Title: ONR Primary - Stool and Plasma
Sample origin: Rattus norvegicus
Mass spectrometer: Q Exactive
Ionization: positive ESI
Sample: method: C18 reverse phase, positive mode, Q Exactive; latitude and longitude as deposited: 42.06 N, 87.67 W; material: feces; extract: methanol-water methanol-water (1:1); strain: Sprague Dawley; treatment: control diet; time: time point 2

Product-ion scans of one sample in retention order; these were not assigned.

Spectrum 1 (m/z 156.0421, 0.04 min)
72.9377; 40 | 74.0970; 21 | 74.9380; 3 | 90.9481; 23 | 96.9692; 3
101.0717; 3 | 108.9585; 6 | 113.9638; 60 | 114.9671; 4 | 115.9643; 8
128.9507; 3 | 130.0630; 15 | 131.9742; 39 | 132.9760; 3 | 133.9741; 3
156.0420; 100

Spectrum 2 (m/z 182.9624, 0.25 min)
105.0035; 4 | 116.9884; 6 | 134.9988; 81 | 135.9995; 10 | 144.9830; 5
153.0093; 66 | 154.0100; 7 | 162.9936; 100 | 163.9944; 12 | 172.9776; 12

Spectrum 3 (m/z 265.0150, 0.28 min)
122.0714; 100 | 144.0477; 26 | 190.9879; 5 | 218.9835; 35 | 219.9850; 4
226.9824; 6

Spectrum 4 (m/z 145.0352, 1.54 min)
84.9603; 11 | 97.0079; 8 | 122.0194; 100 | 145.0354; 4

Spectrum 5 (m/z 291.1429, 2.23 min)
84.0812; 8 | 91.8696; 5 | 132.0842; 14 | 231.1103; 100 | 232.1138; 7
291.1422; 62

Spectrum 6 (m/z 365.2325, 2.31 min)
70.0658; 9 | 72.0815; 7 | 86.0968; 17 | 93.0701; 8 | 107.0854; 6
121.0650; 7 | 129.1020; 8 | 133.1012; 7 | 145.1013; 9 | 147.1165; 8
166.9864; 7 | 171.1160; 6 | 204.0856; 6 | 311.2022; 14 | 329.2114; 10
365.2326; 100

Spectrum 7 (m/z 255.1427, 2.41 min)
50.0145; 5 | 83.0222; 9 | 84.0451; 7 | 195.1105; 30 | 245.7536; 8
255.1423; 100

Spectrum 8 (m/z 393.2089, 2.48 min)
70.0658; 17 | 72.0815; 16 | 86.0970; 16 | 166.0867; 7 | 232.1173; 9
242.3025; 6 | 393.2104; 100

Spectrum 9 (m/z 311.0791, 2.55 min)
70.0658; 3 | 72.0812; 2 | 84.0813; 4 | 86.0971; 2 | 115.0444; 2
116.0709; 2 | 133.1014; 2 | 145.1004; 2 | 265.1569; 2 | 293.1346; 2
311.0789; 100

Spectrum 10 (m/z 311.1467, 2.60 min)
70.0657; 6 | 111.0442; 4 | 120.0807; 4 | 126.0921; 4 | 165.0915; 4
252.1708; 4 | 293.1392; 6 | 311.1464; 100

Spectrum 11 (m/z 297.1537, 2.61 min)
69.0784; 3 | 72.0813; 4 | 83.0223; 11 | 194.1150; 58 | 210.9469; 3
237.1207; 73 | 279.1642; 3 | 297.1538; 100

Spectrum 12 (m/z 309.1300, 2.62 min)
70.0659; 13 | 72.9929; 5 | 84.0815; 10 | 126.0911; 7 | 139.0502; 17
187.0030; 6 | 291.1208; 16 | 309.1325; 100

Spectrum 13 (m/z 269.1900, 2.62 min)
81.0703; 14 | 84.0815; 9 | 94.9932; 9 | 105.0701; 9 | 110.0714; 12
119.0860; 14 | 131.0861; 13 | 143.0854; 11 | 145.9937; 10 | 173.0978; 12
183.1161; 10 | 209.1318; 15 | 211.1487; 10 | 251.1797; 24 | 269.1896; 100

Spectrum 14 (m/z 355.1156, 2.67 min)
70.0657; 5 | 83.0608; 6 | 86.0973; 8 | 88.0762; 6 | 146.8869; 5
184.7941; 4 | 191.2235; 5 | 196.1444; 15 | 355.1149; 100

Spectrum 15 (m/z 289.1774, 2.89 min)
55.9735; 25 | 58.0593; 23 | 95.0864; 43 | 133.1011; 40 | 147.1169; 35
158.9044; 30 | 211.1331; 32 | 235.1435; 35 | 243.0870; 50 | 253.1547; 51
271.1696; 72 | 289.1777; 100

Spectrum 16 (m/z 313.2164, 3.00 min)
81.0706; 12 | 85.0654; 17 | 93.0700; 15 | 95.0862; 13 | 107.0862; 14
119.0858; 14 | 131.0857; 20 | 133.1010; 12 | 145.1015; 15 | 149.0600; 38
157.1014; 19 | 159.1170; 13 | 161.0959; 11 | 185.1325; 13 | 253.1941; 12
267.1746; 21 | 295.2055; 32 | 313.2145; 100

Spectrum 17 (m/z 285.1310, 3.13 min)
81.0703; 5 | 93.0704; 8 | 95.0860; 6 | 107.0495; 6 | 119.0857; 8
131.0856; 8 | 133.1015; 7 | 145.1011; 11 | 157.1009; 11 | 159.1165; 9
161.0957; 6 | 169.1008; 10 | 183.1164; 11 | 197.1322; 11 | 211.1487; 7
239.1803; 18 | 267.1736; 9 | 285.1308; 100

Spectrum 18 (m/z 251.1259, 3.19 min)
81.0707; 12 | 95.0858; 9 | 105.0706; 9 | 107.0859; 9 | 131.0853; 12
147.1168; 9 | 159.1163; 13 | 163.1104; 8 | 181.1007; 11 | 187.1115; 10
187.1484; 9 | 191.1074; 9 | 193.0859; 8 | 195.1169; 9 | 209.1324; 14
233.1168; 15 | 233.1532; 14 | 251.1250; 100

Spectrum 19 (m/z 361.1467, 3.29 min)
83.0221; 11 | 86.0970; 5 | 137.0311; 5 | 139.0476; 38 | 148.0734; 6
153.0365; 3 | 169.0360; 4 | 181.0695; 21 | 186.0651; 23 | 187.1437; 4
205.0705; 7 | 254.0702; 10 | 258.1088; 6 | 271.1050; 27 | 283.1047; 7
301.1156; 69 | 302.1187; 6 | 361.1490; 100

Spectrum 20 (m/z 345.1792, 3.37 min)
70.0657; 6 | 95.0859; 5 | 178.0831; 11 | 190.0838; 23 | 202.0834; 9
327.1671; 100 | 328.1707; 11 | 345.1765; 76

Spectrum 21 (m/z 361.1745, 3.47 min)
58.9013; 8 | 148.0734; 22 | 160.0226; 9 | 172.0918; 9 | 192.1673; 10
204.0628; 100 | 234.1098; 19 | 235.1172; 9 | 243.7704; 10 | 284.1654; 10
297.1490; 19 | 303.1543; 8 | 326.1748; 25 | 343.1533; 22 | 343.1943; 11
344.1864; 30

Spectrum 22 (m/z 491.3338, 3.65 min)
86.0972; 19 | 120.0812; 15 | 135.1684; 7 | 185.1652; 10 | 213.1593; 10
276.7010; 7 | 279.1712; 10 | 436.2048; 7 | 491.3329; 100

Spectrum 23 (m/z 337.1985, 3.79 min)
55.0549; 10 | 67.0548; 9 | 81.0704; 10 | 83.0860; 8 | 91.0546; 8
119.0860; 10 | 121.1011; 11 | 133.1006; 10 | 145.1003; 8 | 147.1163; 8
159.1165; 13 | 171.1168; 9 | 173.1322; 13 | 273.1862; 13 | 291.1947; 12
319.1894; 14 | 319.2347; 11 | 337.1991; 100

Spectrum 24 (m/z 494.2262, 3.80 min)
86.0963; 4 | 103.9253; 4 | 147.0653; 12 | 184.0733; 7 | 200.9043; 4
202.0837; 100 | 203.0859; 4 | 325.1509; 12 | 369.1408; 10 | 421.0974; 5
430.2950; 9 | 494.2253; 70

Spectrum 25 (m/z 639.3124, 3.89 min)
50.9419; 6 | 140.0683; 11 | 212.0655; 51 | 224.0658; 75 | 280.1146; 6
294.1292; 7 | 345.1542; 100 | 389.1441; 47 | 470.2380; 20 | 514.2293; 55
639.3109; 9

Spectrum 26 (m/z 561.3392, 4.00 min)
57.9515; 5 | 95.0000; 7 | 104.0279; 7 | 130.0251; 8 | 140.0683; 10
345.0735; 8 | 543.3328; 11 | 561.3391; 100

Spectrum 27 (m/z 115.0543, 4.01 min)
55.9352; 13 | 56.9656; 7 | 69.0705; 6 | 70.0658; 5 | 71.0297; 4
72.9377; 69 | 73.9380; 7 | 74.9382; 11 | 90.9481; 33 | 91.9484; 4
92.9485; 6 | 108.9587; 8 | 115.0544; 100

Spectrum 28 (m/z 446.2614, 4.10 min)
95.0858; 5 | 140.0681; 100 | 145.1010; 4 | 159.1167; 5 | 411.2894; 11
429.3013; 15 | 446.2569; 13

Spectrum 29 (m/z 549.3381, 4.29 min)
299.1758; 45 | 300.1828; 100 | 301.1896; 9 | 424.2608; 14 | 425.2658; 8
549.3398; 51

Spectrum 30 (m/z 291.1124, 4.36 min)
161.0597; 4 | 162.0629; 5 | 289.0969; 100 | 291.1125; 74

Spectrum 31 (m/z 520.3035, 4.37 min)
330.2064; 9 | 348.2177; 48 | 349.2221; 6 | 456.3085; 33 | 520.3050; 100

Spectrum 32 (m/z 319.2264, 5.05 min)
69.0706; 11 | 95.0860; 10 | 109.1015; 15 | 123.1169; 13 | 133.1012; 12
147.1167; 15 | 149.0963; 16 | 151.1116; 30 | 163.1113; 14 | 173.1326; 7
193.1219; 7 | 217.1585; 7 | 245.2264; 8 | 255.2107; 59 | 256.2629; 11
273.2209; 100 | 301.2162; 28 | 319.2249; 58

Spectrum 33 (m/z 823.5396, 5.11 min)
81.0706; 17 | 83.0861; 4 | 109.1016; 4 | 161.1328; 5 | 357.2794; 5
413.2366; 6 | 415.2822; 6 | 431.2464; 41 | 432.2514; 5 | 449.2574; 100
450.2614; 10 | 472.2733; 5

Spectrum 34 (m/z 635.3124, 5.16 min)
224.0593; 23 | 242.0691; 9 | 254.0694; 6 | 331.1346; 13 | 343.1405; 5
349.1432; 100 | 350.1469; 7 | 361.1441; 4 | 367.1537; 40 | 372.1566; 5
385.1415; 9 | 456.2167; 12 | 510.2273; 15

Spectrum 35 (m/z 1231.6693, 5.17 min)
224.0594; 10 | 242.0688; 5 | 331.1318; 9 | 349.1432; 100 | 350.1458; 7
361.1447; 5 | 367.1541; 46 | 385.1438; 8 | 456.2172; 10 | 510.2285; 14

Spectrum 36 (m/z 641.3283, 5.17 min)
212.0657; 40 | 224.0656; 100 | 225.0690; 5 | 315.1673; 16 | 337.1496; 74
349.1490; 13 | 355.1601; 4

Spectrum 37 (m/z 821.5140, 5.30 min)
227.9170; 5 | 246.7238; 4 | 409.4497; 5 | 413.2643; 7 | 429.2298; 17
430.2346; 16 | 431.2357; 8 | 447.2416; 95 | 448.2445; 100 | 449.2460; 27
470.2606; 4 | 471.2624; 5 | 499.4712; 4

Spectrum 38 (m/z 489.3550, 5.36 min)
86.0970; 6 | 93.0706; 5 | 102.0908; 5 | 109.1015; 9 | 132.1017; 12
149.0966; 6 | 161.1336; 8 | 412.1985; 7 | 489.3578; 100

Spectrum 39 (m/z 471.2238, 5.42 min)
80.9484; 57 | 109.1016; 5 | 413.2663; 11 | 435.2476; 100 | 436.2479; 12
447.2419; 9 | 448.2451; 8 | 465.2521; 11 | 466.2536; 5

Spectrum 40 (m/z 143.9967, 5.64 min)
56.9656; 15 | 62.9297; 5 | 70.0133; 10 | 79.0185; 79 | 84.9602; 100
88.0236; 69 | 97.0081; 7 | 97.0287; 5 | 102.9704; 23 | 120.0238; 7
120.9809; 17 | 121.9663; 29 | 122.0194; 93 | 128.0625; 8 | 134.0121; 6

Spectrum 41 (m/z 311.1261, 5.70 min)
142.9385; 100 | 174.1040; 5 | 311.1266; 83

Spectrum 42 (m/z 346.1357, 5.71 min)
56.9655; 16 | 136.9219; 4 | 154.9319; 16 | 172.9425; 79 | 190.9532; 100
195.9591; 4 | 203.1067; 19 | 204.1102; 5 | 208.9636; 5 | 213.9688; 4
323.1188; 12 | 341.1299; 55 | 342.1339; 6

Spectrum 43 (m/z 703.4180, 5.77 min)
142.9385; 28 | 311.1259; 100 | 312.1292; 11

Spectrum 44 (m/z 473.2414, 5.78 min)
80.9484; 100 | 82.9455; 18 | 437.2634; 13

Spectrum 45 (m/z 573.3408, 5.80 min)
146.0575; 20 | 148.0733; 23 | 202.0837; 100 | 281.1618; 5 | 315.1674; 55
316.1709; 5 | 327.1675; 29 | 573.3398; 8

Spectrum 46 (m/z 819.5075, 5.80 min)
175.0889; 4 | 253.8701; 6 | 429.2304; 34 | 429.7285; 5 | 447.2411; 100
448.2442; 9 | 465.2495; 11 | 721.3785; 8 | 776.4091; 7

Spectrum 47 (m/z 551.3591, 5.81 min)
136.1120; 46 | 140.0681; 6 | 180.1018; 100 | 181.1054; 7 | 259.1801; 42

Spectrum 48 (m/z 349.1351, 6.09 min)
56.9657; 7 | 164.0837; 5 | 165.0909; 60 | 241.1469; 9 | 243.1630; 38
259.1575; 13 | 261.1733; 63 | 279.1847; 4 | 285.1751; 8 | 287.1891; 100
288.1935; 6 | 305.1999; 15 | 331.2637; 5 | 349.1382; 13

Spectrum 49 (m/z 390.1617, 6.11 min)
56.9658; 5 | 64.9806; 4 | 241.1481; 5 | 243.1621; 29 | 259.1581; 5
261.1732; 38 | 269.1773; 9 | 279.1822; 7 | 285.1727; 5 | 287.1888; 100
288.1926; 10 | 305.1996; 15 | 328.2151; 5 | 349.1346; 33 | 367.1463; 93
368.1487; 7 | 385.1563; 16 | 390.1634; 6

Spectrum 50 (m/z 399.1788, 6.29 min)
95.0860; 3 | 142.9386; 23 | 296.2946; 58 | 319.2217; 3 | 399.1786; 100

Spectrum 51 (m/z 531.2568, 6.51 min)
142.9385; 11 | 151.0345; 1 | 195.0599; 1 | 239.0863; 1 | 265.1012; 1
363.2465; 1 | 411.3075; 13 | 412.3103; 1 | 427.3027; 1 | 451.2977; 3
531.2570; 100

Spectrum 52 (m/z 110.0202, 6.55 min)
67.0549; 12 | 69.0705; 4 | 72.9377; 6 | 87.0045; 100 | 88.0047; 10
96.0097; 21 | 97.0100; 9

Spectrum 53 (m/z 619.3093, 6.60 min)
142.9386; 8 | 151.0338; 1 | 195.0606; 2 | 239.0865; 4 | 265.1021; 2
283.1126; 1 | 319.2219; 1 | 499.3599; 26 | 500.3632; 1 | 539.3536; 2
619.3093; 100

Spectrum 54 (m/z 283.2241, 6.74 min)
54.0594; 4 | 89.0311; 6 | 95.0858; 6 | 137.9948; 6 | 154.9906; 5
283.2231; 100

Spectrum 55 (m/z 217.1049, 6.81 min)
85.0178; 5 | 95.0858; 6 | 109.1013; 6 | 133.1015; 7 | 147.1165; 7
157.0258; 13 | 157.1006; 6 | 164.0019; 7 | 174.1668; 7 | 217.1042; 100

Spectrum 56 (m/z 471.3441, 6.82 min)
62.0526; 6 | 164.8591; 7 | 165.0900; 8 | 253.2345; 7 | 296.9622; 7
471.3464; 100

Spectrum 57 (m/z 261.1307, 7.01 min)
147.0805; 8 | 163.0753; 11 | 193.2106; 7 | 215.1432; 15 | 243.1375; 13
261.1299; 100

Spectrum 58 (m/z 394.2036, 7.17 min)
238.1346; 7 | 280.7284; 7 | 351.1596; 11 | 353.1779; 27 | 371.1873; 100
372.1910; 11 | 392.0561; 7

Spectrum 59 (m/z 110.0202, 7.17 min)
67.0549; 9 | 69.0705; 5 | 72.9378; 5 | 87.0045; 100 | 88.0047; 8
96.0097; 20 | 97.0099; 6

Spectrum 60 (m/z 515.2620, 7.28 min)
55.0693; 4 | 74.9728; 4 | 96.0347; 5 | 142.9387; 18 | 202.0204; 6
212.8976; 5 | 515.2617; 100
